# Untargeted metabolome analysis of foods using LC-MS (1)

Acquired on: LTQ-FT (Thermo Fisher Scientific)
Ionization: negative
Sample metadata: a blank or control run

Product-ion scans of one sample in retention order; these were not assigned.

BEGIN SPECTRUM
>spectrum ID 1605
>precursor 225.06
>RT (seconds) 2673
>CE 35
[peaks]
207.12, 100
209.01, 8
END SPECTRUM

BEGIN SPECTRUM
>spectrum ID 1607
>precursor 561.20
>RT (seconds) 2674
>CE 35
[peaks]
514.98, 100
529.37, 97
543.17, 67
515.96, 34
464.89, 29
422.84, 26
447.32, 25
517.20, 23
449.08, 22
211.12, 22
END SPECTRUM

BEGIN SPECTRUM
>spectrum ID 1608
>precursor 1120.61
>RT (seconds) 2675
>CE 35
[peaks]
1087.35, 100
1111.94, 67
859.35, 50
1093.29, 43
END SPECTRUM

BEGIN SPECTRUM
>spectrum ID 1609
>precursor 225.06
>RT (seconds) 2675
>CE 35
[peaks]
207.04, 100
209.02, 7
END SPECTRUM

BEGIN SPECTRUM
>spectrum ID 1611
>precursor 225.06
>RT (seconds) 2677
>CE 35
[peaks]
207.03, 100
208.99, 13
END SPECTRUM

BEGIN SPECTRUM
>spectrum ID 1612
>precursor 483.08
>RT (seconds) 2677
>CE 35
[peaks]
436.99, 100
464.90, 80
408.95, 38
464.23, 25
419.32, 23
217.13, 22
437.94, 21
321.08, 19
282.09, 19
459.67, 17
END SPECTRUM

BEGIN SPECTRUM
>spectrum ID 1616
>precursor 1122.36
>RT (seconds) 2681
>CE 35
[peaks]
1122.14, 100
1035.71, 90
934.47, 27
1075.59, 27
1057.70, 24
1103.29, 16
END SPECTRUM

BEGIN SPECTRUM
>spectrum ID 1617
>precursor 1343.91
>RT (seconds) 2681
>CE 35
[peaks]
1229.81, 100
1325.15, 56
END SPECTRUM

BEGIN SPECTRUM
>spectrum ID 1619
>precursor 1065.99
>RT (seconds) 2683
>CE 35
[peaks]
906.16, 100
1043.53, 12
END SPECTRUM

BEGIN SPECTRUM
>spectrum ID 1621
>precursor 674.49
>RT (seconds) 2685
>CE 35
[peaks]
655.66, 100
560.12, 86
644.06, 76
657.01, 65
658.56, 64
628.04, 52
602.24, 38
636.89, 38
617.81, 34
613.15, 33
END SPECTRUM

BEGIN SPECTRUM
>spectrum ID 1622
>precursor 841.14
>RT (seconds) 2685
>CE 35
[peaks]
822.77, 100
811.38, 80
787.76, 55
832.79, 53
782.24, 22
778.82, 21
841.46, 13
814.08, 12
794.97, 10
826.89, 9
END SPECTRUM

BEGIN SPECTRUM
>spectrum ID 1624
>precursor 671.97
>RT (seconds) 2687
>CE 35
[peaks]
653.80, 100
642.79, 88
663.53, 59
625.71, 37
613.76, 29
629.41, 29
513.68, 23
556.29, 20
483.17, 11
636.62, 9
END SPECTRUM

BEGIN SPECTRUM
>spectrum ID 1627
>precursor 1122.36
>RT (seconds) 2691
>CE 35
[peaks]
1103.75, 100
1094.30, 42
969.74, 41
1006.22, 20
END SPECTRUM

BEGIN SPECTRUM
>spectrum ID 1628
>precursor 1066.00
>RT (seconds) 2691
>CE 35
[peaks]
1013.16, 100
905.99, 98
1020.80, 32
1020.10, 17
906.60, 15
END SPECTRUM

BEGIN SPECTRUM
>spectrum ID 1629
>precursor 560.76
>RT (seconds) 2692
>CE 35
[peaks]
542.40, 100
533.44, 86
514.09, 40
530.96, 40
551.06, 37
504.48, 28
516.80, 27
560.95, 26
411.89, 26
515.06, 22
END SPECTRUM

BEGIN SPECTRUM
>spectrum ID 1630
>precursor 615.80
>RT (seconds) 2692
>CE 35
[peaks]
588.36, 100
597.07, 91
598.30, 86
568.71, 68
518.11, 49
607.18, 40
530.17, 39
583.47, 37
519.58, 32
331.31, 29
END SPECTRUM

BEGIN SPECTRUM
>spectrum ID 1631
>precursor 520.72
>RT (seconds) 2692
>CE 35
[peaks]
502.93, 100
497.71, 70
502.09, 60
511.27, 43
458.14, 43
474.09, 39
475.08, 39
425.20, 37
501.48, 33
482.41, 29
END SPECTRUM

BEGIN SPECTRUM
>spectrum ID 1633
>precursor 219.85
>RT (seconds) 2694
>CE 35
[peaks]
201.11, 100
202.01, 23
175.12, 7
END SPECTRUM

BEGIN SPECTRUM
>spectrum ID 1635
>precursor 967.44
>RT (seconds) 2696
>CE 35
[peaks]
816.92, 100
835.19, 82
806.97, 43
949.70, 37
727.71, 36
END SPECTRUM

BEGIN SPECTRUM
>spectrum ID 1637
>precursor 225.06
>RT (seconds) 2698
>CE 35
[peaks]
207.10, 100
208.98, 6
END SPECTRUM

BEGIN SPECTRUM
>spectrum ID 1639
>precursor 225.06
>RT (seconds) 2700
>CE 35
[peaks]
207.09, 100
208.98, 8
END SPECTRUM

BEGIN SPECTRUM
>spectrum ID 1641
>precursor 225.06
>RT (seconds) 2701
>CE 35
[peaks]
207.09, 100
END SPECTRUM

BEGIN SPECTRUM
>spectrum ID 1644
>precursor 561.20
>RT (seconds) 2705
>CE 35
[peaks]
543.01, 100
515.36, 39
487.27, 37
329.07, 26
553.10, 24
531.44, 16
544.04, 15
551.59, 14
538.62, 14
417.17, 13
END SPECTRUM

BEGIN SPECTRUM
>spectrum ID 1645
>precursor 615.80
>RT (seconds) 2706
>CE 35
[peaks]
597.05, 100
606.84, 83
561.59, 58
571.53, 56
574.84, 54
568.89, 37
454.01, 31
456.79, 24
500.44, 22
613.81, 15
END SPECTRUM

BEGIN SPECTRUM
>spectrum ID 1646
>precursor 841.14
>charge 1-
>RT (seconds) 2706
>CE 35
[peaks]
827.47, 100
796.57, 37
681.18, 30
822.56, 26
507.16, 19
772.69, 19
END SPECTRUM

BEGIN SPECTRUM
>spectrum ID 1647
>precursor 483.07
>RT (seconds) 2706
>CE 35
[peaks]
464.88, 100
439.42, 70
437.22, 50
465.76, 41
311.13, 23
403.24, 18
401.00, 17
387.19, 16
446.01, 15
473.64, 14
END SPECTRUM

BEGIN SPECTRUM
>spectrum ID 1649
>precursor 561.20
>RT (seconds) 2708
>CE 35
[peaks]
542.88, 100
514.90, 40
529.91, 22
551.91, 21
439.12, 20
334.33, 20
541.02, 18
517.48, 15
512.91, 15
472.14, 13
END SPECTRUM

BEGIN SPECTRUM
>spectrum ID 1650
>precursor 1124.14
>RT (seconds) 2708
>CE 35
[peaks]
1108.69, 100
929.43, 38
1109.79, 28
1095.74, 20
END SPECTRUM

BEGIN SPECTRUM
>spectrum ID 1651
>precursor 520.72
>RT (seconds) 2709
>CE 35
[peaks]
474.95, 100
503.27, 60
498.80, 54
477.39, 44
484.99, 43
497.04, 40
502.27, 35
474.01, 29
450.35, 28
420.95, 26
END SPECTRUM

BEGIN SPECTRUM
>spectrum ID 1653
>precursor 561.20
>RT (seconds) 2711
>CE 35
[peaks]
542.93, 100
552.60, 43
514.92, 37
543.89, 35
537.70, 34
538.60, 34
227.25, 23
515.58, 22
474.41, 21
435.30, 21
END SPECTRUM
